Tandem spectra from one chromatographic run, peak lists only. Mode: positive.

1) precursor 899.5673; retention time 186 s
(899.5746; 100)
(844.2477; 2)
(779.6894; 1)
(733.2784; 1)

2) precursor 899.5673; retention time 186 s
(899.5722; 100)
(895.7109; 2)
(835.4586; 1)
(646.3472; 1)
(645.3745; 3)
(645.3223; 3)
(365.1068; 3)
(123.1208; 3)
(69.0342; 2)

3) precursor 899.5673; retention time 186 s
(899.5693; 100)
(895.1004; 1)
(888.2346; 5)
(659.3843; 4)
(658.3667; 2)
(657.5066; 2)
(657.3700; 2)
(647.3337; 2)
(646.3591; 1)
(645.3436; 10)
(631.3246; 2)
(495.2942; 1)
(481.2730; 2)
(460.1991; 2)
(405.2326; 1)
(405.1399; 2)
(365.0932; 1)
(349.0931; 2)
(327.2369; 2)
(287.0779; 1)
(97.0989; 4)
(85.0247; 7)

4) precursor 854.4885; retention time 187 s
(854.4915; 100)
(798.4189; 4)
(717.0441; 3)
(691.8850; 2)
(670.3860; 8)
(362.1060; 12)

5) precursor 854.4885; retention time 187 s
(854.4937; 100)
(800.4241; 4)
(799.4158; 3)
(798.4301; 8)
(728.4152; 3)
(720.9908; 10)
(679.4536; 5)
(651.0485; 2)
(636.3683; 4)
(614.2648; 6)
(604.3043; 4)
(522.3528; 5)
(482.7015; 3)
(478.3418; 4)
(159.1433; 2)
(158.1226; 6)
(117.0886; 20)
(69.0717; 14)

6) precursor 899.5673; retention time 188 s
(899.5665; 100)
(897.0917; 1)
(894.5148; 2)
(894.2772; 1)
(891.0743; 1)
(863.2609; 1)
(773.4973; 2)
(738.5467; 1)
(563.3264; 1)
(352.8902; 4)

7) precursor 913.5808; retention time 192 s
(913.5814; 100)
(827.4330; 3)

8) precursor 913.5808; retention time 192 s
(913.5844; 100)
(911.5331; 2)
(909.1024; 1)
(870.4683; 1)
(860.4781; 1)
(727.0918; 2)
(691.0931; 1)
(671.3474; 1)
(496.2933; 1)
(405.1277; 3)
(352.2535; 5)
(305.7434; 2)

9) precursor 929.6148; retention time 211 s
(929.6210; 100)
(927.7665; 1)
(920.6557; 1)
(854.4946; 1)
(677.4245; 1)
(645.3538; 1)
(533.7255; 1)
(419.2431; 1)
(316.7188; 3)
(293.2045; 1)
(289.1665; 1)
(279.1988; 2)
(166.0942; 1)
(157.1193; 1)
(111.1207; 2)
(99.1196; 1)
(81.0664; 1)

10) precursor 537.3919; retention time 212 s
(537.3942; 100)
(522.4705; 1)
(522.1499; 1)
(314.2925; 1)
(299.2994; 3)
(283.2721; 2)
(281.2840; 1)
(221.1468; 1)
(164.0157; 1)
(133.9385; 1)
(99.9448; 1)
(89.0624; 1)
(63.9909; 1)

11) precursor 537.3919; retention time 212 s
(537.3925; 100)
(439.7403; 1)
(394.4195; 1)
(338.3351; 1)
(323.0807; 1)
(311.2982; 4)
(309.2758; 2)
(304.9687; 1)
(302.2364; 1)
(300.3004; 1)
(299.3042; 2)
(284.2924; 3)
(283.2583; 4)
(282.2729; 2)
(257.2682; 2)
(256.2604; 12)
(254.2413; 1)
(164.0966; 1)
(135.1158; 1)
(111.0439; 2)
(89.0591; 1)
(81.0290; 1)

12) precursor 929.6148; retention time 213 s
(929.6271; 100)
(924.9294; 1)
(921.7031; 1)
(864.4596; 1)
(777.5127; 2)
(759.5129; 1)
(738.5110; 1)
(737.4944; 1)
(687.4306; 1)
(687.3811; 1)
(447.3269; 4)
(301.2204; 3)
(244.1615; 1)
(188.1022; 1)
(186.1293; 2)
(176.1359; 1)
(161.0935; 1)
(159.1431; 1)
(81.0273; 2)
(60.0505; 2)

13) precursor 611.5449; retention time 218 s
(611.5464; 100)
(582.3804; 1)
(577.4675; 1)
(345.2369; 3)
(316.2197; 2)

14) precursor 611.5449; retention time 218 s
(611.5469; 100)
(576.4810; 1)
(553.4677; 1)
(553.4107; 1)
(422.0171; 1)
(421.4239; 1)
(357.0635; 1)
(327.2461; 1)
(271.1636; 1)
(223.0780; 2)
(205.1065; 2)
(133.1020; 1)
(102.0707; 2)
(99.0826; 1)
(87.0467; 1)

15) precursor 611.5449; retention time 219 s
(611.5469; 100)
(565.4738; 1)
(543.8708; 2)
(531.3074; 1)
(493.4661; 2)
(355.0668; 2)
(336.3280; 2)
(335.8591; 4)
(312.3157; 1)
(311.2827; 2)
(284.0504; 2)
(283.2585; 1)
(269.9981; 2)
(256.2583; 2)
(240.2240; 2)
(221.0847; 2)
(149.0607; 2)
(148.0701; 3)
(87.0410; 4)
(81.0691; 1)
(75.0408; 2)
(73.0445; 5)

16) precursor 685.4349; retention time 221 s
(685.4384; 100)

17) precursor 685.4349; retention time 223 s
(685.4370; 100)

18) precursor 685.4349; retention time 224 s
(685.4378; 100)

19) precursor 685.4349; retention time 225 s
(685.4389; 100)

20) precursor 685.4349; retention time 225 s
(685.4390; 100)

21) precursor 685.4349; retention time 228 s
(685.4368; 100)
(619.4167; 1)

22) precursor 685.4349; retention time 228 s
(685.4344; 100)
(671.4276; 1)

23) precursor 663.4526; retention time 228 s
(607.4007; 3)
(552.3345; 5)
(551.3271; 15)
(498.2632; 2)
(497.2706; 5)
(496.2687; 32)
(495.2671; 100)
(441.2100; 5)
(440.2004; 18)
(439.2018; 51)
(383.1388; 15)
(327.0765; 5)
(307.1063; 3)
(57.0701; 16)
(55.0516; 3)

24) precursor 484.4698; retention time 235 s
(484.4715; 100)
(481.7624; 1)
(257.2715; 1)
(255.2370; 2)
(228.2283; 6)
(102.0904; 3)
(88.0768; 2)

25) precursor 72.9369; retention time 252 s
(72.9384; 44)
(57.9377; 14)
(56.9427; 100)
(55.9339; 95)

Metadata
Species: Antarctic bacteria
Mass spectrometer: Agilent QTOF
Study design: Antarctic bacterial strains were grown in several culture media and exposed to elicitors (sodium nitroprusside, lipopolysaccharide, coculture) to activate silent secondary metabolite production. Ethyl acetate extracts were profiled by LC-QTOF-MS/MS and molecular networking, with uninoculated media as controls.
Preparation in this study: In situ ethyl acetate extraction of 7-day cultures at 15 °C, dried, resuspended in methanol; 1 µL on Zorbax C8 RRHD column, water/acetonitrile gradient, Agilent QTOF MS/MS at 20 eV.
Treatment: sodium nitroprusside (SNP)
Medium: SCA
Title: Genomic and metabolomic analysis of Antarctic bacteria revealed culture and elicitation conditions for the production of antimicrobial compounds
